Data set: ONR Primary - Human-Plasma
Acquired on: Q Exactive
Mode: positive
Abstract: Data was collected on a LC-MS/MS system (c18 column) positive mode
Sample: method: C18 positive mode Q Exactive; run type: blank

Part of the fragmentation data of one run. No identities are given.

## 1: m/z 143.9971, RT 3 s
134.0126  54, 122.0194  554, 121.9667  24, 120.9808  114, 120.0238  136, 116.0019  20, 102.9704  266, 98.0964  55, 97.0078  66, 84.9599  1000

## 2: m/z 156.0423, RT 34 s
156.0423  1000, 132.9585  55, 131.9745  51, 130.0630  89, 123.9184  21, 115.9642  121, 113.9637  188, 74.0968  161, 72.9374  120

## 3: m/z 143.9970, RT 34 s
134.0126  41, 122.0192  488, 120.9810  91, 120.0236  129, 102.9704  250, 98.0964  45, 97.0076  78, 84.9599  1000

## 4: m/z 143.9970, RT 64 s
122.0193  474, 120.9808  109, 120.0236  135, 102.9703  236, 98.0966  39, 97.0075  60, 84.9598  1000

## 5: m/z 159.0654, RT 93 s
159.0653  142, 153.9559  147, 146.9610  715, 141.9591  97, 135.9705  99, 135.9455  417, 131.9744  665, 128.9505  621, 125.9611  178, 125.0026  155, 117.9594  130, 113.9638  1000, 107.9507  79, 90.9477  721, 88.9685  185, 72.9374  851, 57.0340  302, 55.9350  755

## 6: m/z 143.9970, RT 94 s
134.0125  34, 122.0193  500, 120.9811  97, 120.0238  179, 102.9703  267, 98.0966  37, 97.0078  81, 84.9599  1000, 56.9653  33

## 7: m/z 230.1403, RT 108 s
230.1402  1000, 157.0782  54, 148.0869  102, 124.0869  65, 109.9480  47, 84.9598  72, 71.0770  44

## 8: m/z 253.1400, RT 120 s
253.1421  1000, 232.0430  72, 223.1497  80, 217.1836  65, 195.0988  134, 171.0938  69, 167.0245  65, 123.1175  76, 106.9164  65, 81.0305  63

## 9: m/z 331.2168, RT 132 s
331.2169  1000, 316.1930  27, 308.2136  10, 307.2110  18, 301.1706  16, 287.9543  7, 240.1142  15, 239.1131  54, 223.1180  8, 218.9577  7, 174.1275  12, 172.0134  16, 171.0142  149, 167.8159  6, 155.0189  14, 153.0036  17, 124.0874  7, 81.0700  7

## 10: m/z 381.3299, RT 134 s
381.3298  1000, 363.3214  31, 145.0429  243, 129.0481  164

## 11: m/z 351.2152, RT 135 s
351.2150  1000, 333.2026  91, 210.0027  68, 115.9805  53, 101.0602  59, 69.0451  91, 67.8891  47

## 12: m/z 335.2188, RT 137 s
335.2198  1000, 269.9401  39, 265.2414  38, 139.9033  37, 82.9793  34, 69.9694  35, 58.0591  30, 51.9226  29
